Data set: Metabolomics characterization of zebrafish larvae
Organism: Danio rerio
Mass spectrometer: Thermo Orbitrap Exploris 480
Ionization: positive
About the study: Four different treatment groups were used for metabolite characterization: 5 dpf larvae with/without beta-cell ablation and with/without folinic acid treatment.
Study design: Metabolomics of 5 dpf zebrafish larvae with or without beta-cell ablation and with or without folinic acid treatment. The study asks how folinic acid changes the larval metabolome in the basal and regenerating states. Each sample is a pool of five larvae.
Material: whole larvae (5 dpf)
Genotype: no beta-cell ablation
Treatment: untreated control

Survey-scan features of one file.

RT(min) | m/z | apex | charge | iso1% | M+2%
2.90 | 386.255 | 1.3e6 | - | - | -
2.90 | 359.258 | 1.2e6 | 1 | 23 | -
2.90 | 226.098 | 1.1e6 | 1 | 16 | -
2.90 | 447.146 | 1.1e6 | - | - | -
2.90 | 498.283 | 1.1e6 | 1 | 20 | -
2.91 | 220.083 | 1.7e6 | 1 | 9 | -
2.91 | 463.128 | 1.6e6 | 1 | 23 | -
2.91 | 332.331 | 9.5e5 | 1 | 29 | -
2.92 | 289.158 | 3.4e6 | 1 | 15 | 5
2.94 | 328.139 | 3.0e6 | 1 | 18 | 2
2.94 | 166.086 | 2.5e6 | 1 | 10 | -
2.96 | 345.221 | 1.1e6 | 1 | 18 | 5
2.98 | 180.066 | 2.2e6 | - | - | -
2.98 | 627.535 | 1.1e6 | 1 | 44 | -
3.04 | 295.093 | 3.7e6 | 1 | 14 | 2
3.05 | 275.143 | 2.7e6 | - | - | -
3.08 | 279.170 | 1.1e6 | 1 | 14 | -
3.14 | 344.228 | 1.0e6 | 1 | 15 | -
3.14 | 298.097 | 9.2e5 | - | - | -
3.14 | 388.254 | 8.2e5 | - | - | -
3.19 | 375.347 | 1.8e6 | 1 | 25 | 4
3.20 | 392.374 | 1.6e6 | 1 | 26 | -
3.20 | 300.202 | 1.3e6 | 1 | 14 | -
3.23 | 239.149 | 2.8e6 | - | - | -
3.30 | 256.176 | 1.4e6 | - | - | -
3.31 | 281.114 | 9.6e5 | - | - | -
3.35 | 195.123 | 7.8e6 | 1 | 9 | 1
3.35 | 212.149 | 9.7e5 | 1 | 10 | -
3.36 | 428.374 | 2.5e6 | 1 | 28 | 4
3.46 | 450.416 | 1.0e6 | - | - | -
3.51 | 790.560 | 9.1e5 | - | - | -
3.52 | 151.096 | 2.2e6 | 1 | 7 | -
3.52 | 168.123 | 9.7e5 | 1 | 8 | -
3.56 | 568.340 | 1.3e7 | 1 | 34 | -
3.56 | 570.354 | 1.6e6 | - | - | -
3.58 | 81.045 | 1.7e6 | - | - | -
3.66 | 526.293 | 1.4e6 | - | - | -
3.67 | 338.342 | 4.4e6 | 1 | 23 | 3
3.67 | 826.538 | 3.9e6 | 1 | 53 | -
3.69 | 522.356 | 2.3e7 | 1 | 29 | -
3.69 | 520.340 | 5.7e6 | 1 | 28 | -
3.69 | 550.387 | 5.4e6 | 1 | 31 | -
3.69 | 438.298 | 1.8e6 | 1 | 25 | 4
3.69 | 542.324 | 1.8e6 | 1 | 33 | -
3.77 | 524.371 | 2.6e7 | 1 | 29 | 5
3.77 | 220.083 | 1.3e6 | - | - | -
3.78 | 510.356 | 3.9e6 | 1 | 29 | 5
3.80 | 578.418 | 1.3e6 | 1 | 32 | -
3.80 | 538.387 | 9.7e5 | - | - | -
3.81 | 81.045 | 1.9e6 | - | - | -
3.83 | 496.340 | 7.3e7 | 1 | 27 | 5
3.83 | 552.403 | 1.2e6 | - | - | -
3.86 | 717.061 | 1.0e6 | - | - | -
3.86 | 709.073 | 9.4e5 | 1 | 9 | -
3.87 | 711.070 | 1.8e6 | 1 | 10 | -
3.87 | 494.325 | 1.3e6 | 1 | 28 | -
3.88 | 713.067 | 2.1e6 | 1 | 9 | 79
3.88 | 508.340 | 1.4e6 | 1 | 29 | -
3.93 | 482.324 | 1.5e7 | 1 | 26 | 4
3.93 | 480.309 | 1.5e6 | 1 | 26 | -
3.93 | 811.510 | 1.4e6 | - | - | -
3.93 | 224.092 | 8.7e5 | 1 | 14 | -
3.95 | 254.102 | 1.9e6 | 1 | 12 | -
3.95 | 468.309 | 1.2e6 | 1 | 24 | -
3.96 | 295.093 | 2.0e6 | 1 | 15 | 3
3.99 | 454.293 | 5.5e6 | 1 | 24 | 4
4.00 | 222.099 | 2.4e7 | 1 | 10 | -
4.00 | 852.554 | 1.9e7 | 1 | 54 | 18
4.00 | 810.507 | 2.6e6 | - | - | -
4.00 | 294.083 | 1.4e6 | - | - | -
4.03 | 81.045 | 1.6e6 | - | - | -
4.04 | 275.142 | 1.2e6 | 1 | 15 | -
4.10 | 828.554 | 2.6e6 | - | - | -
4.10 | 280.104 | 1.2e6 | 1 | 11 | -
4.15 | 829.557 | 1.4e6 | - | - | -
4.16 | 81.045 | 1.8e6 | - | - | -
4.17 | 195.100 | 2.3e6 | - | - | -
4.24 | 111.055 | 1.0e6 | - | - | -
4.27 | 342.118 | 2.7e6 | 1 | 17 | -
4.38 | 878.569 | 2.2e7 | 1 | 56 | 20
4.38 | 836.522 | 7.8e6 | 1 | 53 | 19
4.38 | 111.055 | 1.2e6 | - | - | -
4.38 | 97.620 | 8.3e5 | - | - | -
4.39 | 81.045 | 1.6e6 | - | - | -
4.42 | 81.045 | 1.8e6 | - | - | -
4.42 | 313.126 | 8.1e5 | - | - | -
4.43 | 218.067 | 1.5e6 | - | - | -
4.47 | 237.081 | 5.9e6 | - | - | -
4.48 | 296.099 | 4.4e7 | 1 | 12 | -
4.48 | 591.191 | 1.6e6 | 1 | 29 | 6
4.49 | 278.088 | 2.4e7 | 1 | 12 | 1
4.50 | 236.078 | 6.1e7 | - | - | -
4.50 | 295.093 | 3.9e6 | - | - | -
4.50 | 194.067 | 1.8e6 | 1 | 8 | -
4.50 | 237.075 | 8.6e5 | - | - | -
4.55 | 318.081 | 2.7e6 | 1 | 12 | -
4.55 | 208.083 | 1.3e6 | - | - | -
4.56 | 855.572 | 1.9e6 | - | - | -
4.56 | 81.045 | 1.9e6 | - | - | -
4.57 | 778.538 | 3.3e6 | 1 | 49 | -
4.59 | 192.159 | 2.2e6 | 1 | 11 | -
4.66 | 111.055 | 1.3e6 | - | - | -
4.68 | 804.554 | 1.3e7 | - | - | -
4.68 | 713.560 | 8.8e5 | 1 | 47 | 11
4.71 | 81.045 | 1.9e6 | - | - | -
4.77 | 805.557 | 6.7e6 | - | - | -
4.79 | 766.537 | 9.6e5 | 1 | 53 | -
4.81 | 154.053 | 1.4e6 | 1 | 6 | -
4.86 | 881.587 | 2.1e6 | - | - | -
4.91 | 111.055 | 1.3e6 | - | - | -
4.91 | 280.104 | 8.6e5 | - | - | -
4.93 | 282.120 | 5.9e6 | 1 | 13 | -
4.93 | 721.586 | 2.4e6 | 1 | 44 | 10
4.93 | 754.538 | 1.5e6 | 1 | 47 | -
4.94 | 776.559 | 1.1e6 | 1 | 50 | -
5.01 | 245.186 | 2.1e6 | 1 | 14 | -
5.01 | 81.045 | 1.9e6 | - | - | -
5.07 | 788.522 | 2.0e6 | 1 | 50 | -
5.09 | 830.569 | 1.9e7 | 1 | 55 | -
5.14 | 146.064 | 1.6e6 | - | - | -
5.14 | 124.087 | 1.5e6 | - | - | -
5.14 | 85.076 | 1.1e6 | - | - | -
5.19 | 146.051 | 1.5e7 | - | - | -
5.20 | 111.055 | 1.2e6 | - | - | -
5.24 | 159.028 | 8.0e5 | - | - | -
5.25 | 146.051 | 1.7e7 | - | - | -
5.25 | 81.045 | 1.3e6 | - | - | -
5.25 | 273.084 | 8.3e5 | 1 | 11 | -
5.27 | 137.046 | 2.6e7 | 1 | 5 | -
5.27 | 820.585 | 1.6e6 | - | - | -
5.28 | 145.047 | 1.9e6 | - | - | -
5.29 | 81.045 | 1.7e6 | - | - | -
5.32 | 821.588 | 8.9e5 | - | - | -
5.34 | 792.553 | 2.9e6 | 1 | 53 | -
5.34 | 730.538 | 1.4e6 | - | - | -
5.34 | 856.583 | 1.2e6 | - | - | -
5.34 | 318.081 | 1.1e6 | 1 | 19 | -
5.34 | 192.159 | 9.4e5 | - | - | -
5.35 | 296.099 | 4.8e6 | 1 | 12 | -
5.38 | 236.078 | 3.7e7 | 1 | 10 | -
5.38 | 194.067 | 2.2e6 | - | - | -
5.47 | 703.575 | 1.2e7 | 1 | 43 | -
5.53 | 781.557 | 2.2e7 | - | - | -
5.53 | 260.075 | 3.8e6 | 1 | 12 | -
5.53 | 818.569 | 1.7e6 | - | - | -
5.53 | 86.729 | 1.7e6 | - | - | -
5.53 | 238.106 | 1.4e6 | - | - | -
5.53 | 86.840 | 8.3e5 | - | - | -
5.54 | 192.088 | 2.5e6 | - | - | -
5.55 | 220.083 | 3.3e6 | - | - | -
5.56 | 238.093 | 1.5e8 | 1 | 10 | 1
5.56 | 819.572 | 8.2e5 | - | - | -
5.58 | 780.554 | 4.6e7 | - | - | -
5.58 | 81.045 | 1.9e6 | - | - | -
5.58 | 165.065 | 1.1e6 | - | - | -
5.59 | 475.180 | 1.8e6 | - | - | -
5.59 | 114.066 | 1.0e6 | - | - | -
5.61 | 238.081 | 1.0e6 | - | - | -
5.65 | 239.090 | 2.0e6 | - | - | -
5.65 | 114.066 | 1.1e6 | - | - | -
5.67 | 738.507 | 1.0e6 | 1 | 44 | 20
5.72 | 782.565 | 9.1e6 | - | - | -
5.72 | 756.554 | 3.9e6 | 1 | 49 | -
5.72 | 81.045 | 1.8e6 | - | - | -
5.72 | 166.072 | 1.3e6 | - | - | -
5.72 | 165.060 | 1.1e6 | 1 | 7 | -
5.72 | 791.579 | 8.1e5 | - | - | -
5.73 | 175.062 | 1.5e6 | - | - | -
5.79 | 164.057 | 1.6e7 | - | - | -
5.81 | 832.583 | 5.9e6 | - | - | -
5.81 | 783.571 | 3.2e6 | 1 | 33 | -
5.81 | 89.620 | 1.6e6 | - | - | -
5.81 | 188.067 | 8.6e5 | - | - | -
5.87 | 81.045 | 2.2e6 | - | - | -
5.88 | 790.575 | 1.4e6 | - | - | -
5.89 | 705.587 | 2.2e6 | 1 | 39 | 9
5.89 | 89.731 | 9.1e5 | - | - | -
5.90 | 81.045 | 1.6e6 | - | - | -
5.93 | 124.087 | 9.6e5 | - | - | -
5.97 | 89.731 | 9.6e5 | - | - | -
5.98 | 806.569 | 4.9e7 | 1 | 53 | 16
5.98 | 741.591 | 3.2e6 | 1 | 48 | 13
5.98 | 833.588 | 3.1e6 | 1 | 32 | -
5.98 | 758.569 | 2.6e6 | 1 | 44 | 17
5.98 | 89.620 | 1.8e6 | - | - | -
5.98 | 732.554 | 1.6e6 | - | - | -
5.98 | 765.526 | 1.5e6 | - | - | -
5.98 | 794.566 | 9.0e5 | - | - | -
5.99 | 85.076 | 1.1e6 | - | - | -
6.02 | 81.045 | 1.5e6 | - | - | -
6.04 | 764.522 | 3.2e6 | - | - | -
6.11 | 89.620 | 1.8e6 | - | - | -
6.11 | 706.539 | 9.7e5 | 1 | 43 | 11
6.12 | 224.114 | 1.1e6 | 1 | 12 | -
6.13 | 81.045 | 1.8e6 | - | - | -
6.17 | 236.078 | 5.4e6 | 1 | 8 | -
6.17 | 296.099 | 2.1e6 | 1 | 12 | -
6.17 | 278.089 | 9.4e5 | - | - | -
6.20 | 214.065 | 8.6e6 | 1 | 9 | 4
6.20 | 504.172 | 2.2e6 | 1 | 25 | 5
